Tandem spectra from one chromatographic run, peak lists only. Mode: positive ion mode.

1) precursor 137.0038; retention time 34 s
125.010	4
118.948	4
116.006	12
104.015	56
100.003	7
97.004	6
96.000	46
95.010	100
87.997	9
87.072	5
86.993	50
86.003	29
77.984	8
76.998	7
74.013	6

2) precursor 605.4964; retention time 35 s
575.495	14
566.958	6
566.491	7
565.959	5
545.989	18
545.488	69
536.987	5
247.931	5
188.968	15
173.945	6
171.959	7
170.959	100
168.964	6
155.935	23
152.948	42
150.954	6
137.923	11
95.013	5

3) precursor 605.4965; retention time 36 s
575.492	20
566.491	12
565.970	6
546.498	15
545.992	23
545.491	100
536.487	7
247.934	8
188.968	13
173.946	10
172.956	7
170.958	90
168.963	7
155.934	24
153.946	7
152.948	60
150.953	5
137.924	10

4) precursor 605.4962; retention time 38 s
575.487	27
566.489	7
565.955	8
545.993	23
545.490	96
536.482	11
489.484	8
247.931	8
188.969	17
173.947	10
171.961	7
170.958	100
168.962	12
155.935	18
153.945	5
152.947	52
137.926	9
135.929	5

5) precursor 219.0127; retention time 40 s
219.011	29
217.016	4
201.004	4
159.007	100
158.954	15
143.983	40
143.929	8
142.006	5
140.996	23
134.960	6
133.002	5
122.988	11
122.060	4
98.003	4
97.006	7
95.007	5
80.994	8
80.941	4

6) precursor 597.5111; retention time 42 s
565.970	13
545.957	6
545.491	9
530.004	8
529.006	11
528.956	10
528.497	100
528.450	8
519.991	10
519.491	19
507.512	8
498.989	7
498.494	15
442.497	12
247.929	8
170.959	9
152.947	9
136.973	12

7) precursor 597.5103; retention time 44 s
545.996	15
545.484	15
537.507	18
534.850	10
529.510	24
529.001	15
528.502	100
520.006	11
519.491	25
482.981	11
454.930	14
451.468	8
361.944	8
340.927	10
319.939	9
234.920	8
170.959	19
150.952	8

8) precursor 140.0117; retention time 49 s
127.950	9
126.979	9
124.964	23
122.986	16
122.973	17
120.984	15
117.014	34
108.988	8
99.003	94
97.008	100
96.983	9
90.988	11
90.975	9
89.982	10
88.992	40
80.993	37
78.997	30
78.009	8

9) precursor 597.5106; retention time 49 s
565.977	17
545.490	12
537.496	26
529.504	17
528.999	28
528.502	100
519.490	46
508.003	13
507.493	19
498.494	14
463.497	10
395.481	12
317.954	11
299.933	13
170.955	23
154.988	27
136.976	27
95.006	10

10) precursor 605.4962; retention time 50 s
575.995	9
575.497	16
565.966	12
546.492	8
545.990	14
545.490	69
453.953	5
321.931	6
247.932	9
188.969	22
173.946	8
172.953	7
171.956	6
170.958	100
168.962	8
155.933	15
152.946	40
137.926	7

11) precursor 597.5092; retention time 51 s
565.963	13
545.489	14
538.013	9
537.496	5
529.492	12
528.998	16
528.497	100
519.996	8
519.498	13
472.486	7
451.508	8
404.483	5
395.983	6
321.933	5
204.930	7
172.996	8
170.960	13
154.986	7

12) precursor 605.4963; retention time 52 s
575.991	6
575.495	12
566.480	6
565.968	9
546.487	11
545.990	21
545.489	100
536.490	9
527.466	7
489.485	7
247.930	10
188.968	20
173.945	8
171.957	8
170.959	90
155.934	17
152.947	48
137.926	9

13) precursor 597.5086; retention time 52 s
566.950	5
565.972	8
545.968	12
545.487	6
538.011	6
537.496	17
529.500	8
528.996	21
528.499	100
519.491	22
507.510	8
442.501	9
341.938	7
321.929	9
172.998	7
155.934	7
152.947	5
136.975	9

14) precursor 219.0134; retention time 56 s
219.011	25
160.946	5
159.008	100
158.972	4
157.013	5
152.967	4
143.983	51
140.998	7
125.976	4
122.982	14
122.907	5
121.973	5
100.944	4
99.005	6

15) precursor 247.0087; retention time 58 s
189.913	9
187.003	89
186.931	84
171.904	29
168.991	38
168.918	38
159.008	100
157.010	10
153.894	34
143.984	56
143.013	45
140.998	35
126.999	6
125.972	13
125.003	13
109.980	8
99.004	7
90.903	29

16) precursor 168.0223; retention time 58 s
151.993	11
139.994	11
139.017	25
138.946	12
138.018	54
111.003	19
110.012	32
109.005	57
108.017	100
102.971	11
101.998	96
101.003	45
100.002	96
91.991	17
90.996	26
90.948	14
87.020	18
78.999	11

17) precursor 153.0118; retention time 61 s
141.985	21
141.017	49
140.979	38
124.981	14
123.975	10
123.009	21
118.019	23
109.008	17
108.991	13
104.995	19
104.962	17
101.013	22
97.007	100
90.981	22
79.020	8
78.997	35
74.931	8
72.933	14

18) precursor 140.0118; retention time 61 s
126.979	7
125.979	10
124.965	30
122.972	6
119.016	10
110.006	6
108.990	5
104.017	14
101.988	7
99.004	23
98.985	7
97.008	100
90.988	8
88.991	17
80.984	10
80.941	9
80.024	10
78.996	40

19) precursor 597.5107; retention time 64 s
565.971	10
545.482	5
537.502	22
529.501	7
528.996	16
528.495	100
519.988	5
519.488	18
508.011	6
451.496	10
442.485	6
321.919	7
320.922	6
265.960	6
247.934	13
170.958	13
152.949	8
136.974	11

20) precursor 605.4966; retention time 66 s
575.994	8
575.494	21
566.487	7
565.969	10
545.991	26
545.490	100
544.491	9
536.483	13
489.485	8
453.952	9
433.950	8
188.968	16
173.945	7
172.953	8
170.958	91
155.933	20
152.947	76
137.926	9

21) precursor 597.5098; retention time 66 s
565.970	7
565.906	6
545.951	6
545.481	8
529.005	26
528.500	100
525.963	6
519.491	17
507.507	8
451.503	6
442.494	6
395.484	5
321.931	10
256.966	7
173.000	8
171.958	8
170.958	6
154.986	12

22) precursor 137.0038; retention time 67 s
116.008	20
113.020	5
109.992	6
105.000	5
104.014	79
102.948	5
97.008	7
95.999	99
95.010	100
88.000	5
86.993	92
86.002	31
78.994	8
78.044	4
77.987	17
76.999	5
74.010	4

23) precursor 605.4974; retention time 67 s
575.489	10
566.489	7
565.971	7
545.989	12
545.491	91
536.492	8
527.476	7
489.476	5
453.947	5
247.931	6
245.943	5
188.967	27
173.945	11
170.958	100
155.934	20
152.948	47
150.951	7
137.925	6

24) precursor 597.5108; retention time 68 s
565.964	10
545.488	7
537.505	8
529.506	10
528.997	23
528.498	100
519.493	23
507.495	8
499.510	6
498.503	8
472.486	7
442.487	13
256.971	7
172.996	8
170.957	21
154.987	11
136.978	8
95.004	7

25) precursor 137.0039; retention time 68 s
121.043	6
116.923	6
116.009	9
111.867	5
108.008	5
107.993	6
105.004	9
104.016	54
97.003	7
96.035	6
95.999	88
95.009	76
89.998	5
87.991	15
86.993	100
86.003	39
77.986	27
76.997	11

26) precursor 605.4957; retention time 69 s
575.499	14
565.961	9
545.992	17
545.490	100
544.492	8
536.490	10
453.949	9
247.931	9
188.967	13
175.988	9
173.943	10
171.962	9
170.958	98
168.963	8
155.935	18
152.948	54
150.952	9
137.922	13

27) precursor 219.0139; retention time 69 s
188.965	5
159.008	100
158.957	16
150.061	5
143.986	22
143.927	6
140.998	24
134.957	8
124.125	6
97.007	8
79.020	5

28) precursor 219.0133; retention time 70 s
219.012	16
176.981	6
159.008	100
158.954	7
152.976	5
143.985	49
142.002	5
140.996	16
134.958	11
99.001	10
97.009	11

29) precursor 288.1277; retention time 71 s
270.110	10
252.107	7
250.086	6
241.082	5
222.092	7
212.110	8
208.078	5
194.092	13
189.060	5
177.060	18
152.975	5
149.057	7
149.017	10
147.045	100
134.065	5
119.049	62
107.047	5
91.054	18

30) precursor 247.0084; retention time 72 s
204.940	7
189.913	10
187.002	87
186.966	7
186.930	71
171.906	44
168.992	37
168.918	34
159.008	100
153.895	35
143.983	38
143.012	45
142.974	10
140.996	17
126.926	8
125.974	7
125.003	34
90.903	19

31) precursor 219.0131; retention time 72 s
219.010	7
161.998	8
159.007	100
158.960	6
150.953	4
143.982	31
140.997	12
134.957	8
125.971	4
111.006	4
110.984	4
97.012	11

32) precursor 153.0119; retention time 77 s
150.963	9
141.987	11
141.015	18
140.977	15
139.000	9
132.017	7
123.007	14
118.016	12
115.887	7
110.021	31
109.014	9
104.995	9
101.016	24
97.008	100
92.011	9
88.991	10
78.996	28
74.929	8

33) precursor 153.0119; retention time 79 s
141.015	21
140.980	16
139.006	8
132.016	14
123.007	46
122.968	9
120.989	17
118.017	10
110.019	10
109.011	20
108.985	13
106.995	9
106.972	11
104.995	14
101.014	45
97.006	100
90.978	8
78.995	58

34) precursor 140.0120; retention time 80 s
127.954	9
126.978	10
125.974	32
125.956	30
124.963	66
122.006	17
119.018	21
118.021	23
116.966	13
110.986	18
110.945	10
110.010	25
99.005	87
97.008	100
88.991	23
80.993	48
79.019	18
78.997	52

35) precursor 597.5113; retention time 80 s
545.483	25
537.500	17
530.004	10
529.503	17
529.270	8
528.997	29
528.500	100
528.445	7
519.488	14
498.500	15
463.517	8
451.493	9
442.492	8
404.490	9
172.997	9
154.988	19
152.946	15
136.975	12

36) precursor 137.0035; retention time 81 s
125.010	14
116.010	7
105.010	5
104.014	44
97.005	12
96.000	51
95.010	100
88.956	6
87.997	6
87.983	4
87.927	6
86.993	61
86.003	21
77.987	16

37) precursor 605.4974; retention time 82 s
575.495	26
566.486	10
565.967	9
546.493	13
545.981	13
545.491	100
544.487	7
536.477	8
321.928	9
247.935	15
188.969	22
173.945	10
171.960	9
170.958	84
155.937	16
152.949	46
137.924	10
123.994	9

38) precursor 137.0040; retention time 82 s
134.935	4
120.966	5
109.989	11
106.998	7
104.015	58
99.007	5
95.999	90
95.081	7
95.010	100
87.995	6
87.929	4
86.993	41
86.067	4
86.003	48
77.988	38

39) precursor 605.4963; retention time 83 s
575.499	17
566.954	8
565.964	6
545.993	27
545.489	87
536.491	11
321.929	10
319.939	8
250.920	6
188.967	21
170.958	100
168.964	16
155.934	12
153.945	7
152.947	58
137.923	6
123.991	7
95.012	11

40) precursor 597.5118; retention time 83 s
565.965	11
545.984	21
537.504	24
529.493	23
529.004	35
528.498	100
519.986	16
519.496	33
507.501	33
507.463	10
498.497	19
489.480	11
442.493	16
247.928	11
172.994	10
170.959	16
154.986	25
136.972	11

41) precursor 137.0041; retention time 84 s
125.963	6
125.013	6
116.005	14
108.009	5
104.984	6
104.015	47
97.006	18
95.998	100
95.009	74
88.914	5
87.035	10
86.993	86
86.003	39
80.010	6
78.990	5
78.084	5
77.986	34
73.979	6

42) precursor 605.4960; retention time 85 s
575.493	24
566.492	12
565.958	7
546.493	15
545.996	39
545.490	92
536.993	6
536.487	7
451.951	5
250.907	6
247.937	10
188.970	15
173.945	11
170.958	100
168.962	9
155.935	25
152.948	44
144.990	8

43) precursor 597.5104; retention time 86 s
566.959	7
565.961	7
545.965	8
537.500	7
529.495	10
528.994	19
528.497	100
519.502	19
507.988	7
507.519	13
498.500	13
442.494	8
442.206	6
433.959	6
321.915	8
188.967	8
170.957	15
154.984	7

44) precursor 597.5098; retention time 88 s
565.959	16
563.933	13
545.955	13
529.490	28
529.002	60
528.499	100
520.239	11
519.999	14
519.500	35
507.497	19
498.499	14
451.496	29
319.933	12
247.929	11
172.995	14
170.959	33
152.948	13
136.976	12

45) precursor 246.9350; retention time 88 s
189.915	10
188.003	5
187.001	63
186.927	49
171.906	37
168.991	38
168.918	28
159.008	100
153.892	30
143.984	26
143.013	38
140.998	42
125.973	6
125.003	22
108.913	7
97.006	6
90.903	10
78.997	8

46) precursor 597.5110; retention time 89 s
566.934	7
565.965	6
545.961	9
545.490	15
529.002	16
528.496	100
519.982	6
519.493	23
507.504	11
498.495	12
454.934	8
453.939	7
442.491	6
170.957	13
169.979	6
154.987	8
152.948	11
95.011	7

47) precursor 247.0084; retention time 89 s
204.943	8
189.919	13
187.929	11
187.003	78
186.929	54
171.906	39
168.994	34
168.919	46
161.992	7
160.011	7
159.008	100
153.893	22
143.983	27
143.014	35
140.996	27
125.973	10
125.000	21
90.903	11

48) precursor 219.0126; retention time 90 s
219.010	11
178.947	6
177.929	5
168.965	5
159.008	100
158.952	12
143.984	64
140.998	36
134.956	9
125.965	8
116.107	4
99.003	15
96.997	4

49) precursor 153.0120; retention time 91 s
141.017	50
140.979	39
126.995	11
123.009	41
122.974	10
120.992	24
118.018	20
114.074	10
110.019	25
108.991	11
104.994	22
104.976	12
104.960	16
101.012	32
97.008	100
88.992	21
79.020	36
78.997	89

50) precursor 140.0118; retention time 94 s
127.952	12
126.961	6
125.972	9
124.963	9
120.990	10
119.018	14
117.013	18
115.053	10
115.017	7
106.973	13
101.992	9
99.003	24
98.983	8
97.009	100
88.988	7
80.996	14
78.996	18
77.969	10

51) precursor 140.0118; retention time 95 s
127.983	8
127.954	15
125.972	23
122.965	7
119.013	11
117.006	8
115.020	10
110.012	12
109.983	10
108.990	8
108.969	10
104.959	14
99.003	64
97.008	100
96.969	7
90.989	11
80.993	19
78.996	48

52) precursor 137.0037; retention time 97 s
120.009	6
116.005	12
104.013	35
102.953	5
97.010	5
96.000	54
95.008	100
91.976	4
90.002	5
86.992	85
86.002	39
77.986	35
76.997	6

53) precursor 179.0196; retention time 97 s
159.008	100
152.968	7
142.976	22
140.012	40
134.956	6
133.001	5
119.000	9
109.996	5
101.004	20
98.991	6
97.005	9
92.059	14
91.055	6
79.019	6

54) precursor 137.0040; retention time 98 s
134.921	7
126.003	5
125.012	19
118.949	10
116.003	16
107.993	6
104.014	34
102.953	8
97.010	27
96.000	74
95.010	100
87.996	14
87.057	7
86.992	77
86.002	39
78.987	7
77.988	17
76.993	6

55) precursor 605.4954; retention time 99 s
575.492	9
566.487	11
565.961	9
546.490	13
545.993	21
545.490	77
536.481	7
489.478	7
453.944	10
321.932	7
247.931	11
188.968	22
173.945	8
170.957	100
155.936	14
153.948	7
152.948	45
137.924	20

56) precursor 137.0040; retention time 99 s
116.004	12
108.013	11
104.016	50
100.003	9
99.006	5
97.009	11
95.999	99
95.009	100
88.994	10
87.996	16
86.992	69
86.001	60
79.992	7
77.987	13
77.973	7
76.997	6
74.975	7
72.938	15

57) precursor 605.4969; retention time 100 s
576.492	7
575.477	10
566.482	6
565.963	7
546.486	6
545.992	25
545.492	74
544.989	6
536.490	6
339.941	5
247.930	15
188.965	11
173.943	7
171.960	7
170.958	100
168.965	7
155.937	14
152.948	47

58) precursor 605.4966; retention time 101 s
575.495	24
566.489	10
565.962	8
546.491	7
545.989	22
545.491	75
536.486	7
489.484	10
321.928	8
247.931	7
246.923	7
188.968	20
173.949	7
171.961	15
170.959	100
155.934	20
152.949	36
137.922	9

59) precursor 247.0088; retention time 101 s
189.913	10
187.002	57
186.929	40
171.905	28
168.991	27
168.918	12
159.009	100
158.986	7
153.894	24
143.983	31
143.012	40
140.999	22
125.974	6
125.003	10
99.008	6
90.905	9

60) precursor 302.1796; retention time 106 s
302.175	100
231.101	57
214.096	8
214.060	9
213.091	98
203.106	13
199.071	8
198.068	72
197.059	8
185.096	13
183.042	7
182.072	19
175.075	10
170.073	8
152.058	7
137.014	7
119.001	8
72.080	6

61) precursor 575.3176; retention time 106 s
289.164	17
288.160	100
270.151	8
231.102	22
225.092	10
214.093	5
213.092	55
209.098	7
198.068	8

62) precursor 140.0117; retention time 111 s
137.951	13
127.954	16
124.967	32
122.985	18
122.968	15
117.020	33
110.973	17
101.991	15
99.004	92
98.987	20
97.008	100
95.009	19
89.987	21
88.992	27
83.057	16
81.014	13
80.992	69
78.997	31

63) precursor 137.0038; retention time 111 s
125.011	8
116.005	12
109.992	7
106.999	9
104.014	50
95.999	100
95.009	80
87.999	12
87.115	4
87.053	4
86.993	89
86.002	37
77.988	35
77.000	18
73.980	7

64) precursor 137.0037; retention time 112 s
125.014	6
116.006	22
104.014	42
102.952	5
99.006	5
96.999	11
95.999	66
95.009	100
88.000	6
86.992	68
86.002	20
77.988	13
76.998	5

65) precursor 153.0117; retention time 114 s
141.987	8
141.017	31
140.980	28
132.017	6
127.000	5
123.977	8
123.009	21
118.018	8
110.021	9
109.012	9
108.958	6
106.969	5
104.997	22
101.014	26
99.998	5
97.008	100
88.986	5
78.996	47

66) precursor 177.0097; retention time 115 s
147.007	6
146.010	6
126.008	5
125.011	10
117.999	8
117.003	11
116.006	14
106.010	4
105.013	12
104.014	48
97.005	12
96.006	29
95.010	100
91.055	4
87.995	5
86.999	13
86.003	27
77.988	5

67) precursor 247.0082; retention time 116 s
204.941	5
189.914	10
187.004	85
186.929	50
171.904	41
168.991	32
168.915	26
159.008	100
153.895	32
143.986	35
143.012	55
141.000	19
126.927	6
125.973	6
125.001	21
108.914	10
99.004	11
90.903	13

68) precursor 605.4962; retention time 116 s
575.492	17
571.286	7
566.981	10
566.506	7
565.972	6
546.492	13
545.985	32
545.493	77
536.485	9
245.941	7
191.072	8
188.969	24
173.945	9
170.959	100
155.933	11
153.940	8
152.949	57
137.925	8

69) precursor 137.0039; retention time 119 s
116.006	30
110.006	5
108.013	6
104.015	79
99.008	7
97.997	6
97.005	9
95.999	96
95.010	100
91.096	4
88.999	5
86.993	72
86.004	43
82.009	5
78.086	4
77.988	39

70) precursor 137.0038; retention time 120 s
124.997	8
120.963	5
116.006	21
109.987	7
104.015	31
102.952	9
100.989	7
97.003	11
95.999	72
95.009	100
90.951	4
87.993	9
87.930	7
86.992	68
86.089	5
86.000	11
77.987	28
71.004	5

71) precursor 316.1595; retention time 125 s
300.125	58
298.143	19
280.130	13
272.122	23
267.126	18
258.113	49
257.117	15
253.115	13
224.109	13
212.108	13
207.067	23
195.075	16
191.070	13
183.086	15
151.074	15
137.060	100
122.037	13
94.041	20

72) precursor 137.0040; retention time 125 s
125.013	5
117.954	4
116.007	19
108.133	7
107.991	8
104.016	50
95.999	100
95.010	73
87.992	7
86.992	83
86.005	17
79.019	6
77.988	33
76.995	12

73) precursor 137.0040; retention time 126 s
120.964	5
117.004	5
116.005	12
108.999	4
105.009	5
104.015	29
103.997	7
97.004	8
95.998	95
95.010	100
94.045	5
87.996	9
86.993	63
86.003	31
78.986	4
77.986	23
71.008	5

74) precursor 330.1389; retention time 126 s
330.135	54
284.133	12
280.099	16
270.112	15
268.097	12
256.098	100
244.096	9
241.072	12
240.067	23
228.102	20
227.092	21
226.090	9
213.080	22
212.072	35
207.071	9
184.075	12
183.069	9
132.044	10

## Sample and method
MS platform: Maxis II HD Bruker q-TOF
Run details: run type: standard
Data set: NIH NPAC ACONN Natural Products 2179 Standards analyzed by untargeted LC-MS/MS in positive ion mode part 2
